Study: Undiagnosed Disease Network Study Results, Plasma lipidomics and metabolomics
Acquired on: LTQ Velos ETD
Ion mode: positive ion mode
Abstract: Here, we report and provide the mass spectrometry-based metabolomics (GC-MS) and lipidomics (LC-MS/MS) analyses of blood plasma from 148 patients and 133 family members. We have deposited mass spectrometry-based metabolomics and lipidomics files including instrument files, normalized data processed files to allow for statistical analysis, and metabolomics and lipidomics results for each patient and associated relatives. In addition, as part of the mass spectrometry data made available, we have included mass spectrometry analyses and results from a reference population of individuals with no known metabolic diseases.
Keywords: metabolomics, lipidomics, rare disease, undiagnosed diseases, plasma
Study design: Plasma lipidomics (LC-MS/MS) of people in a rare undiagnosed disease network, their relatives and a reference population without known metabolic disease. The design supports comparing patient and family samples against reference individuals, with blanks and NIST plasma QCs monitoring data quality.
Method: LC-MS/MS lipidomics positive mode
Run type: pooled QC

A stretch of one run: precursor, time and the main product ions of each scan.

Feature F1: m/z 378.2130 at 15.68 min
strong (>30%): 99.0395 360.3714 361.2194
medium (5-30%): 97.0693 111.1242 113.1266 123.0994 141.1332 142.0530 157.1117 248.2587 318.3058 320.3274 343.2788

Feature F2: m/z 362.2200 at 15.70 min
strong (>30%): 344.4279 345.2050
medium (5-30%): 99.1028 101.0864 111.0887 113.0894 115.0432 123.0471 141.1315 157.1077 181.1599 260.2425 302.1953 327.1212

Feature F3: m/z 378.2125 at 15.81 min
strong (>30%): 97.0237 99.0814 113.0979 115.1311 141.1769 157.0439 248.2065 318.1468 343.3101 360.3289 361.1963
medium (5-30%): 101.0510 111.0729 320.3993

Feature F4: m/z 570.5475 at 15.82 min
strong (>30%): 225.2262 254.3195 328.3441 514.3428 553.4868
medium (5-30%): 135.1577 137.1357 149.1530 311.3594 496.5530 552.5867

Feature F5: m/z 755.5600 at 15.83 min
strong (>30%): 184.0737 570.5479
medium (5-30%): 185.0772
weak (<5%): 225.2218 272.2971 346.3340 359.3290

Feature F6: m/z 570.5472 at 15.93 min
strong (>30%): 225.1982 272.3133
medium (5-30%): 135.1128 254.3020 271.3003 328.3430 496.5537 514.5325 553.4636
weak (<5%): 149.1322

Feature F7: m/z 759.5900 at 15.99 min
strong (>30%): 281.0561 430.1690 503.1084 504.0834 629.2917 699.5228 700.4538 701.4521 741.4861 742.5026
medium (5-30%): 282.0109 618.6656 619.6731 715.5076

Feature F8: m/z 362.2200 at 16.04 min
strong (>30%): 344.3284 345.2739
medium (5-30%): 97.0851 99.0581 111.0572 113.0454 132.1540 141.0920 157.2030 181.1872 243.1808 285.0548 302.3377 327.1354

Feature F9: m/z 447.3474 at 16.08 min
strong (>30%): 141.1013 142.1273 289.0746 290.1191 431.2840 447.3437
medium (5-30%): 85.0827 99.0864 307.1470 308.1581 318.1573 413.1864 429.5091 430.4292

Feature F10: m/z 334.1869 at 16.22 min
strong (>30%): 316.1939 317.1573
medium (5-30%): 97.0910 99.1140 111.1294 113.0621 149.1423 157.1315 169.0976 171.0438 215.1931 274.2073 299.2932 306.1584

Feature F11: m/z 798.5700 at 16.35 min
strong (>30%): 183.9920
medium (5-30%): 613.5084 740.5303
weak (<5%): 444.2866 503.2711 512.2369 680.4980 738.5436 739.5318 763.5444 780.5668 781.5425

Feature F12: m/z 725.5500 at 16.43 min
strong (>30%): 665.5968 666.4435
medium (5-30%): 664.9180
weak (<5%): 541.5130

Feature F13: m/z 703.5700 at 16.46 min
strong (>30%): 184.0555
medium (5-30%): 185.0520 186.0454 684.5638 685.6468

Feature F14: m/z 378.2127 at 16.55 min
strong (>30%): 99.0375 360.3119 361.1963
medium (5-30%): 97.0333 113.0945 115.0745 123.1309 141.1332 157.0714 248.2472 318.1402 343.2169 359.3979 369.2735

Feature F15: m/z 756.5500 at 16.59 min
strong (>30%): 184.0286
medium (5-30%): 185.0563 186.0575

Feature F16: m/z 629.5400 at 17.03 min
strong (>30%): 341.3552 342.2964
medium (5-30%): 269.2409 270.2381 343.2720 629.5467
weak (<5%): 203.1983 204.1927 344.2595 396.3458

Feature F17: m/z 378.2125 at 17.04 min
strong (>30%): 97.1240 115.0481 157.1465 360.3123 361.2702
medium (5-30%): 101.0824 109.1373 117.1313 123.0655 141.1593 248.2518 318.1069 343.2160 359.3654

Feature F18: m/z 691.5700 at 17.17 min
strong (>30%): 184.0737
medium (5-30%): 185.0773 186.0779

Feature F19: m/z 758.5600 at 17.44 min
strong (>30%): 184.0736
medium (5-30%): 185.0656 186.0632
weak (<5%): 699.6537

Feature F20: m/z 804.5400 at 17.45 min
strong (>30%): 146.9822 620.4747 621.4778 744.4673
medium (5-30%): 184.0738 598.4931 599.4965 619.4717 745.4719 804.5444
weak (<5%): 313.2746 488.2264 597.4896 743.4627

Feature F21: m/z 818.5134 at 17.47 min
strong (>30%): 184.0737
medium (5-30%): 162.9560 759.4346
weak (<5%): 125.0000 597.4891 818.5034

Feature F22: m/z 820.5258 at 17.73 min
strong (>30%): 162.9559 184.0737 761.4506
medium (5-30%): 319.1945 599.5046 820.5221
weak (<5%): 185.0777 263.2353 542.2923 637.4661

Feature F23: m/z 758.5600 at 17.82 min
strong (>30%): 184.0213
medium (5-30%): 185.0080 186.0280 758.5508

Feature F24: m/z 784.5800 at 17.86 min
strong (>30%): 184.0231
medium (5-30%): 185.0179
weak (<5%): 186.0075 724.5110 725.5287

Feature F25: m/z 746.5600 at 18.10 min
strong (>30%): 184.0527
medium (5-30%): 185.0243 186.0243 362.2935 385.2906 622.5125 687.5005 728.6871 729.5949 746.5522
weak (<5%): 547.3491 605.5760 621.5397 686.5796

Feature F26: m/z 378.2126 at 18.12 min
strong (>30%): 115.0297 157.1107 248.1655 360.2790 361.2243
medium (5-30%): 97.0620 113.0469 141.0969 195.1384 231.1660 318.2350 332.3589 343.2300 359.3237

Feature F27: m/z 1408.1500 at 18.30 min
strong (>30%): 703.7488 704.6248 886.7521 887.6594
medium (5-30%): 705.5533 888.5864
weak (<5%): 685.6322 686.6457 717.6711 718.6555

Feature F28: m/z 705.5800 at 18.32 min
strong (>30%): 184.0735
medium (5-30%): 185.0771 186.0778
weak (<5%): 124.9999

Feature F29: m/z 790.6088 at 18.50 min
strong (>30%): 732.6218
medium (5-30%): 184.0205 649.6017 731.9706
weak (<5%): 730.4082 772.4322 773.5930 790.6147

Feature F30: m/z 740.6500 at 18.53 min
strong (>30%): 184.1059
medium (5-30%): 185.0320 186.0760 710.8669 721.7866 722.7479
weak (<5%): 599.6580 681.5932 723.6206

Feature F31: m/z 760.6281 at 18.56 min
strong (>30%): 577.5641 701.5573
medium (5-30%): 146.9822 184.0738 185.0774
weak (<5%): 186.0780 537.5715 555.5825 578.5686 760.6310

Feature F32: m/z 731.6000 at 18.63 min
strong (>30%): 184.0736
medium (5-30%): 185.0771 186.0779
weak (<5%): 125.0000

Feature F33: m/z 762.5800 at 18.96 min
strong (>30%): 184.0737 185.0773 186.0781
medium (5-30%): 187.0816
weak (<5%): 125.0000 188.0820

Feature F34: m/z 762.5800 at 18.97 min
strong (>30%): 184.0616 185.0673 186.0739
medium (5-30%): 187.0719
weak (<5%): 188.2152

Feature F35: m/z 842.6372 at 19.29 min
strong (>30%): 146.9820 184.0737 659.5019
medium (5-30%): 637.5221 783.4980
weak (<5%): 143.9434 279.0308 355.8824 464.0430 518.6622 523.2894 526.2381

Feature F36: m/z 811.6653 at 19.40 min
strong (>30%): 184.0531
medium (5-30%): 185.0819 186.0881 753.7256
weak (<5%): 751.6790

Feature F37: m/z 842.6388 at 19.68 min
strong (>30%): 783.6462 784.6448
medium (5-30%): 184.1328 782.6447
weak (<5%): 657.6811 659.5671 767.7208 790.6351 792.7381 825.0173

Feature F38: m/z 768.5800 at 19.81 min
strong (>30%): 184.0329
medium (5-30%): 185.0392 527.3882 709.5635
weak (<5%): 186.0537 526.4208 528.3329 587.6502

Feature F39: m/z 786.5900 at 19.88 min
strong (>30%): 184.0642
medium (5-30%): 185.0680 743.5744 786.5840
weak (<5%): 186.0761 662.7267

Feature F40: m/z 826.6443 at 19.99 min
strong (>30%): 184.0738
medium (5-30%): 141.0427 185.0716 193.1865 417.9949 453.8226 464.3523 515.2603 547.8651 640.2830 643.5250 697.5870

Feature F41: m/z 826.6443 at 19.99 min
strong (>30%): 767.5350 768.6744
medium (5-30%): 184.0204 462.4048 463.4769 464.3611 764.5987 766.6006 790.6354 791.6319 794.5692 797.4385 808.7372 809.7744

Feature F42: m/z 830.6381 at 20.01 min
strong (>30%): 184.0736 647.5619
medium (5-30%): 146.9820 646.5527 647.4347 771.5556
weak (<5%): 92.0154 124.9997 162.9551 185.0773 305.7199 445.2674

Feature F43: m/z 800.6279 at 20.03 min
strong (>30%): 184.0664
medium (5-30%): 185.0500 186.0555 464.3381 490.3953 676.5964 741.5909 742.6939 770.3434 771.0777 771.6881
weak (<5%): 465.3106 675.7445 782.7374

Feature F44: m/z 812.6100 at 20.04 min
strong (>30%): 184.0757
medium (5-30%): 185.0303 752.5414 753.5211
weak (<5%): 186.0347 751.6205 769.5026

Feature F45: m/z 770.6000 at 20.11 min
strong (>30%): 184.0941
medium (5-30%): 185.0698
weak (<5%): 186.0568

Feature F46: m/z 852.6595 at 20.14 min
strong (>30%): 735.7381 792.4858 793.6071 794.6660
medium (5-30%): 490.5110 629.5953 669.6461 734.7053 816.7477 817.6144 832.9111 833.9497 834.7938 835.7161

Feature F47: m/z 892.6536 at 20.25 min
strong (>30%): 834.6537
medium (5-30%): 761.6573 833.6237
weak (<5%): 490.4313 756.6143 760.7369 832.9509 874.4971

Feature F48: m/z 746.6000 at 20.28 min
strong (>30%): 184.0507 703.5038
medium (5-30%): 185.0570 186.0235 386.3165 605.5925 623.5350
weak (<5%): 481.2315

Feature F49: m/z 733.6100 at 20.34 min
strong (>30%): 184.0736
medium (5-30%): 185.0773 186.0780
weak (<5%): 125.0000

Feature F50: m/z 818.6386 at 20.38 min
strong (>30%): 760.6744
medium (5-30%): 184.0814 689.8977 759.6417 818.6448
weak (<5%): 478.3804 479.3186 504.3564 654.6020 675.5811 677.0704 800.7696 801.7679

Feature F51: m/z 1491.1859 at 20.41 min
strong (>30%): 731.6224 760.6094 943.7131
medium (5-30%): 774.6222 943.0984
weak (<5%): 713.6613 745.6547

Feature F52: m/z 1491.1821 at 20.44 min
strong (>30%): 732.7661 760.7262 761.7242 762.7592 943.7596 944.7928 945.8131
medium (5-30%): 731.7576 733.8357 775.8125
weak (<5%): 745.8977 746.7845 775.0005 776.7847

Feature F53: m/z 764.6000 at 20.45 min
strong (>30%): 184.0737 185.0773 186.0780
medium (5-30%): 187.0815
weak (<5%): 125.0001 504.3470

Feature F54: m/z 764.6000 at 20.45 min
strong (>30%): 184.0349 185.0480 186.0187
medium (5-30%): 187.0377 478.4586 504.4493 637.0395 735.5946
weak (<5%): 188.1165 476.8423 577.7224 624.0378

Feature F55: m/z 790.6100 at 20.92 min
strong (>30%): 184.0737 185.0774 186.0781
medium (5-30%): 187.0814
weak (<5%): 125.0001

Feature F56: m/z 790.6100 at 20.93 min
strong (>30%): 184.0687 185.0950 186.0872
medium (5-30%): 187.0682

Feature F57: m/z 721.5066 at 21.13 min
strong (>30%): 184.0735
medium (5-30%): 185.0774 186.0778 280.3011 626.5261
weak (<5%): 103.9844 171.8589 270.0947 270.1825 324.0661 432.9758 457.5038

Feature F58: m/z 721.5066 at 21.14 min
strong (>30%): 184.0587
medium (5-30%): 185.1498 284.3410 428.2723 438.3973 575.7809 591.3862 597.6950 621.3519 685.4938 695.4863 702.4821 703.7349 704.4971

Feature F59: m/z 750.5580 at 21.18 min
strong (>30%): 184.0825 625.6312 626.6361
medium (5-30%): 185.0657 364.2500 387.3721 390.3252 392.3251 663.6909 706.6859 707.6570 732.6897
weak (<5%): 186.0883 651.7637

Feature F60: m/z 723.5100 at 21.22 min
strong (>30%): 599.5870 625.6252 663.5855 664.5688 705.6390 706.5646
medium (5-30%): 184.0561 185.0984 186.1889 598.7425 609.4756 635.5355 662.5272 704.5492

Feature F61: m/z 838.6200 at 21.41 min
strong (>30%): 184.0553
medium (5-30%): 185.0292 778.6024 779.6335
weak (<5%): 186.1039 777.5305

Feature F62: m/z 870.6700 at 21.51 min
strong (>30%): 811.6010 812.6868
medium (5-30%): 464.4493 490.4050 528.3876 574.4799 687.8019 810.5870 852.8171 853.7307
weak (<5%): 184.0736 308.0990 466.3276 491.2577

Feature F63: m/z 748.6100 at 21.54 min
strong (>30%): 184.0914
medium (5-30%): 185.0470
weak (<5%): 186.0647

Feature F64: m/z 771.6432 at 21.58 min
strong (>30%): 184.0688
medium (5-30%): 711.6312 753.7155
weak (<5%): 185.0433 710.7089 712.6080

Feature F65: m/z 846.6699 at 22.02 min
strong (>30%): 788.7249
medium (5-30%): 184.0625 661.7065 787.8040
weak (<5%): 786.8580 829.7350

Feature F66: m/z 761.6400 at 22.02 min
strong (>30%): 184.0797
medium (5-30%): 185.0584 186.0767 743.8231
weak (<5%): 742.7127

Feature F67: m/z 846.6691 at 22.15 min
strong (>30%): 184.0735
medium (5-30%): 96.0322 106.9129 146.9822 176.9546 288.2913 338.0926 424.8318 535.5258 605.8134 641.5865 663.5714 787.5645 826.2509

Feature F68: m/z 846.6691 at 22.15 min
strong (>30%): 787.6207 788.6761
medium (5-30%): 661.7632 816.1815
weak (<5%): 816.8164 837.5614

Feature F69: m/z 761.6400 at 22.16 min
strong (>30%): 184.0896 185.0681
medium (5-30%): 186.0672 743.7430
weak (<5%): 742.7156

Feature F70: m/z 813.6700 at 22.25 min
strong (>30%): 184.0684
medium (5-30%): 185.0768 186.1009 794.7752 795.8383
weak (<5%): 753.7728

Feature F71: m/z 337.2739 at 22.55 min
strong (>30%): 245.2279 263.2487 319.2764
medium (5-30%): 81.0565 95.0782 109.0908 121.1037 123.0985 133.1040 135.1576 147.0741 149.1651 161.2031 163.1526

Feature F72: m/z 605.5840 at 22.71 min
strong (>30%): 299.2937 346.3730 570.6213 588.6155
medium (5-30%): 569.8348 587.7307
weak (<5%): 264.3033 300.2672 345.3223 586.6444

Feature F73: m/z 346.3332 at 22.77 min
strong (>30%): 254.2970 272.3077
medium (5-30%): 95.0959 99.1104 121.0749 135.1102 149.1522 158.1872 253.2677 271.3010 328.3379 329.2621
weak (<5%): 139.1846 290.3336

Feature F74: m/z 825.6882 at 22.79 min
strong (>30%): 184.0580
medium (5-30%): 765.6829 766.6631 807.7514
weak (<5%): 796.4482

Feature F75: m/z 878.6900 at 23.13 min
strong (>30%): 184.0384 878.6868
medium (5-30%): 185.0016 185.9890 640.5190 694.6229 695.5701 818.6833 819.6967 860.8381
weak (<5%): 639.5055 848.4113 861.6939 869.0112

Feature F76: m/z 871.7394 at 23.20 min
strong (>30%): 688.6342 812.6520 813.7317
medium (5-30%): 551.5724 633.5771 689.7919 753.6813 811.7269 835.8013 841.7502 853.4022 854.1279 854.9509 855.7546

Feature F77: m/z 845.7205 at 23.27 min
strong (>30%): 184.0736
medium (5-30%): 104.1076 185.0778 264.2691 520.8354 521.3347 521.8321 612.6099 613.6148
weak (<5%): 198.1964 390.3738 491.7997 492.2924 522.3267

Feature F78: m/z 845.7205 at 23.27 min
strong (>30%): 816.1193 836.5449 837.2429
medium (5-30%): 184.1140 521.3057 522.3325 530.1891 531.1718 630.8224 631.7897 806.8219 815.1214 816.8792 827.8931

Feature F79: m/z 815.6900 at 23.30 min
strong (>30%): 184.1009
medium (5-30%): 185.0669 186.0754 797.8290
weak (<5%): 513.7734 806.5898

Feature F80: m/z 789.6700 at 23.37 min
strong (>30%): 184.0538
medium (5-30%): 185.0435 770.7238 771.8023
weak (<5%): 186.0502

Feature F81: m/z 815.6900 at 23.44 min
strong (>30%): 184.0757 797.7604
medium (5-30%): 185.0666 186.0527

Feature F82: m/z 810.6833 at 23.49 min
strong (>30%): 184.0737 627.5890 628.5940
medium (5-30%): 146.9821 185.0773 626.5838 751.5821 752.5875
weak (<5%): 124.9999 283.2637 612.6128

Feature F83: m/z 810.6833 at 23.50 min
strong (>30%): 751.6298 752.6103 793.6950 810.6943
medium (5-30%): 184.0518 630.5154 631.6339 649.6677 670.6706 750.8139 792.8404
weak (<5%): 627.5983 790.4156 794.5492

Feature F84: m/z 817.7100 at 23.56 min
strong (>30%): 184.0791
medium (5-30%): 185.0682 186.0482 799.8521 817.7149
weak (<5%): 757.6893 774.7620 788.7171 799.1592

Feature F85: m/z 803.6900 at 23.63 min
strong (>30%): 184.0583
medium (5-30%): 185.0600 784.7587 785.7686
weak (<5%): 186.0196 678.7719 679.7087

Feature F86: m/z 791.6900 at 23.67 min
strong (>30%): 184.0738
medium (5-30%): 185.0774 186.0782 666.6170 667.6212
weak (<5%): 125.0000 146.9821

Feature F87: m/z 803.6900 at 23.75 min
strong (>30%): 184.0750
medium (5-30%): 185.0495 784.8311 785.8077
weak (<5%): 186.0801

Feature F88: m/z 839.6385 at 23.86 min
strong (>30%): 162.9559 184.0737 780.5656
medium (5-30%): 146.9821 311.2948 655.6199 656.5504 656.6411
weak (<5%): 215.1279 283.2639 600.6078 618.6210 774.5417 779.6130

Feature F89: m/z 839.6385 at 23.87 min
strong (>30%): 780.6474
medium (5-30%): 780.0261
weak (<5%): 656.5448 715.6583 781.2838

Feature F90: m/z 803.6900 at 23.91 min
strong (>30%): 184.0809
medium (5-30%): 185.0434 784.7845 785.7921 803.6934
weak (<5%): 186.0135

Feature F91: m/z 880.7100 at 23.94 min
strong (>30%): 184.0759
medium (5-30%): 185.0891 820.7603 821.8118
weak (<5%): 186.0696 593.5683
